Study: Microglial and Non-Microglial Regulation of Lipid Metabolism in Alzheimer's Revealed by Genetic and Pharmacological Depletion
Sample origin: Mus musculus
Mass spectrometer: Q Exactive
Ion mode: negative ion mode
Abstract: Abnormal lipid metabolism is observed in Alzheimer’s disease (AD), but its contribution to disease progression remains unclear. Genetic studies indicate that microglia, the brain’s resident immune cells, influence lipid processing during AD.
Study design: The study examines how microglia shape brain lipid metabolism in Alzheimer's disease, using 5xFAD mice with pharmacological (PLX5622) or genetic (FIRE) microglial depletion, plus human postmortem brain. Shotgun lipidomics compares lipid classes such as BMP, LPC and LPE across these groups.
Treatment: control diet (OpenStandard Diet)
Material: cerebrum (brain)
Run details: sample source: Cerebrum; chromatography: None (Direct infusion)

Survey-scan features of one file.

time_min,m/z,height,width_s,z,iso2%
0.04,847.641,2.1e4,9,-,-
0.05,893.533,2.9e4,6,-,-
0.05,959.419,2.0e4,6,-,-
0.07,713.491,2.7e4,13,-,-
0.08,641.536,2.3e4,12,-,-
0.08,841.925,1.9e4,4,-,-
0.08,690.942,1.8e4,3,-,-
0.09,822.524,2.8e4,13,-,-
0.09,790.936,2.7e4,12,-,-
0.09,574.313,2.5e4,16,-,-
0.09,741.378,2.5e4,15,-,-
0.09,843.591,2.2e4,13,-,-
0.09,769.390,1.8e4,8,-,-
0.11,832.604,2.6e4,20,-,-
0.11,908.637,2.0e4,4,-,-
0.12,892.642,2.9e4,6,-,-
0.12,779.576,2.8e4,6,-,-
0.12,880.505,2.8e4,11,-,-
0.12,984.812,2.7e4,9,-,-
0.12,817.532,2.7e4,16,-,-
0.12,907.530,2.6e4,5,-,-
0.12,771.529,2.5e4,12,-,-
0.12,759.534,2.4e4,13,-,-
0.12,841.500,2.3e4,9,-,-
0.12,887.475,2.3e4,12,-,-
0.12,675.542,2.2e4,12,-,-
0.12,770.503,2.2e4,12,-,-
0.12,837.580,2.1e4,8,-,-
0.12,649.277,2.1e4,13,-,-
0.12,587.499,2.1e4,7,-,-
0.12,870.619,1.9e4,7,-,-
0.12,720.469,1.9e4,9,-,-
0.12,877.624,1.9e4,6,-,-
0.12,779.560,1.8e4,7,-,-
0.12,795.570,1.7e4,5,-,-
0.13,780.527,2.9e4,8,-,-
0.13,824.573,2.8e4,12,-,-
0.13,634.335,2.5e4,7,-,-
0.13,853.575,2.4e4,5,-,-
0.13,834.484,2.3e4,9,-,-
0.13,861.638,2.3e4,10,-,-
0.13,593.234,2.2e4,12,-,-
0.13,813.580,2.1e4,13,-,-
0.13,855.499,2.0e4,12,-,-
0.13,913.577,2.0e4,13,-,-
0.15,603.249,2.7e4,13,-,-
0.15,743.540,2.7e4,10,-,-
0.15,756.589,2.4e4,4,-,-
0.15,700.498,2.3e4,11,-,-
0.15,564.582,2.1e4,10,-,-
0.15,744.433,2.1e4,10,-,-
0.15,766.393,1.9e4,9,-,-
0.15,723.514,1.9e4,11,-,-
0.15,874.604,1.8e4,16,-,-
0.16,830.589,2.7e4,12,-,-
0.16,846.548,2.6e4,4,-,-
0.16,632.327,2.6e4,5,-,-
0.16,602.507,2.5e4,8,-,-
0.16,787.938,1.5e4,9,-,-
0.16,846.637,2.3e4,10,-,-
0.16,854.495,1.8e4,15,-,-
0.16,662.548,1.5e4,6,-,-
0.18,611.435,2.4e4,10,-,-
0.18,771.475,2.2e4,6,-,-
0.18,728.375,2.1e4,19,-,-
0.18,858.468,2.1e4,17,-,-
0.19,911.555,2.6e4,13,-,-
0.19,730.544,2.2e4,17,-,-
0.19,801.545,2.2e4,13,-,-
0.19,876.585,1.8e4,5,-,-
0.19,891.921,1.7e4,3,-,-
0.19,871.530,1.4e4,7,-,-
0.20,784.985,2.6e4,11,-,-
0.20,749.407,2.3e4,6,-,-
0.20,647.463,2.3e4,4,-,-
0.20,814.594,2.2e4,10,-,-
0.20,623.435,2.1e4,9,-,-
0.20,796.483,2.0e4,5,-,-
0.20,883.923,2.0e4,4,-,-
0.20,827.516,1.9e4,3,-,-
0.20,658.442,1.9e4,4,-,-
0.20,655.461,1.9e4,13,-,-
0.20,690.942,1.9e4,4,-,-
0.20,670.459,1.8e4,3,-,-
0.20,686.503,1.6e4,3,-,-
0.21,803.560,3.0e4,14,-,-
0.21,892.642,3.0e4,4,-,-
0.21,892.484,2.7e4,12,-,-
0.21,786.936,2.6e4,13,2,-
0.21,860.542,2.5e4,9,-,-
0.21,695.462,2.4e4,12,-,-
0.21,862.554,2.3e4,13,-,-
0.21,771.391,2.1e4,12,-,-
0.21,872.634,1.8e4,4,-,-
0.21,842.525,1.8e4,5,-,-
0.21,734.468,1.7e4,4,-,-
0.21,683.469,1.7e4,9,-,-
0.21,607.470,1.6e4,4,-,-
0.21,841.926,1.6e4,4,-,-
0.21,826.554,1.5e4,12,-,-
0.22,713.993,2.8e4,13,-,-
0.22,876.427,2.3e4,3,-,-
0.22,743.438,2.0e4,3,-,-
0.22,745.555,1.9e4,9,-,-
0.22,593.127,1.7e4,9,-,-
0.23,893.618,2.1e4,5,-,-
0.23,779.576,1.7e4,14,-,-
0.23,853.576,1.7e4,6,-,-
0.23,759.977,1.5e4,5,-,-
0.23,680.361,1.4e4,7,-,-
0.23,551.378,1.3e4,2,-,-
0.26,659.413,1.3e4,16,-,-
0.27,739.506,2.8e4,4,-,-
0.27,691.372,2.5e4,4,-,-
0.27,907.530,2.3e4,4,-,-
0.27,854.669,1.8e4,12,-,-
0.27,559.470,1.7e4,6,-,-
0.27,900.923,1.6e4,5,-,-
0.27,580.646,1.4e4,4,-,-
0.27,859.930,1.3e4,5,-,-
0.27,578.649,1.3e4,5,-,-
0.27,877.624,1.3e4,3,-,-
0.27,585.471,1.3e4,5,-,-
0.27,782.495,1.3e4,13,-,-
0.27,796.445,1.1e4,4,-,-
0.27,783.929,1.1e4,5,-,-
0.28,908.637,1.4e4,8,-,-
0.28,667.461,1.3e4,4,-,-
0.29,639.460,1.1e4,5,-,-
0.29,795.569,1.0e4,6,-,-
0.29,659.383,9.5e3,5,-,-
0.29,849.638,8.1e3,4,-,-
0.29,721.479,1.6e4,5,-,-
0.29,647.463,1.4e4,9,-,-
0.29,867.928,1.3e4,7,-,-
0.29,676.945,1.3e4,3,-,-
0.29,588.678,1.3e4,5,-,-
0.29,581.273,1.2e4,4,-,-
0.29,580.961,1.1e4,4,-,-
0.29,859.427,1.1e4,5,-,-
0.29,631.418,1.1e4,4,-,-
0.30,822.541,1.4e4,14,-,-
0.30,861.591,1.2e4,8,-,-
0.30,690.942,1.2e4,3,-,-
0.30,581.512,9.9e3,3,-,-
0.30,762.518,8.8e3,6,-,-
0.31,817.932,1.3e4,9,-,-
0.31,958.788,1.1e4,3,-,-
0.31,841.499,9.8e3,5,-,-
0.35,678.401,1.6e4,7,-,-
0.35,771.529,1.6e4,12,-,-
0.35,749.407,1.3e4,3,-,-
0.35,847.641,1.3e4,9,-,-
0.35,627.451,1.0e4,3,-,-
0.35,770.503,9.9e3,6,-,-
0.35,768.543,9.8e3,4,-,-
0.35,977.783,9.6e3,5,-,-
0.35,727.525,9.6e3,7,-,-
0.35,650.388,9.5e3,5,-,-
0.35,663.285,9.1e3,3,-,-
0.37,633.324,1.2e4,2,-,-
0.37,762.519,6.0e3,4,-,-
0.38,608.950,1.0e4,4,-,-
0.40,584.949,2.0e4,6,-,-
0.40,558.591,1.2e4,7,-,-
0.40,850.521,1.1e4,4,-,-
0.40,876.427,1.0e4,15,-,-
0.42,693.443,1.7e4,8,-,-
0.42,793.504,1.2e4,6,-,-
0.42,894.941,1.2e4,7,-,-
0.42,619.258,1.1e4,11,-,-
0.42,856.507,1.1e4,6,-,-
0.42,683.469,1.0e4,7,-,-
0.42,814.593,9.6e3,7,-,-
0.42,891.920,9.4e3,4,-,-
0.42,624.298,9.0e3,7,-,-
0.43,812.539,3.0e4,4,-,-
0.43,842.930,2.4e4,6,-,-
0.43,610.449,1.6e4,8,-,-
0.43,590.675,1.3e4,4,-,-
0.43,662.547,1.2e4,5,-,-
0.43,649.349,1.2e4,6,-,-
0.43,720.401,1.2e4,9,-,-
0.43,670.459,1.2e4,5,-,-
0.43,730.529,1.1e4,4,-,-
0.43,836.616,1.1e4,5,-,-
0.43,634.335,1.1e4,6,-,-
0.43,691.943,9.8e3,5,-,-
0.43,598.706,9.5e3,14,-,-
0.43,890.929,9.5e3,9,-,-
0.43,613.278,7.7e3,6,-,-
0.43,593.322,9.2e3,8,-,-
0.43,731.484,9.1e3,6,-,-
0.44,663.424,1.2e4,10,-,-
0.44,582.281,7.7e3,4,-,-
0.44,659.535,7.6e3,9,-,-
0.47,723.514,1.1e4,11,-,-
0.47,713.993,8.2e3,4,-,-
0.49,859.930,1.0e4,7,-,-
0.49,743.514,8.1e3,3,-,-
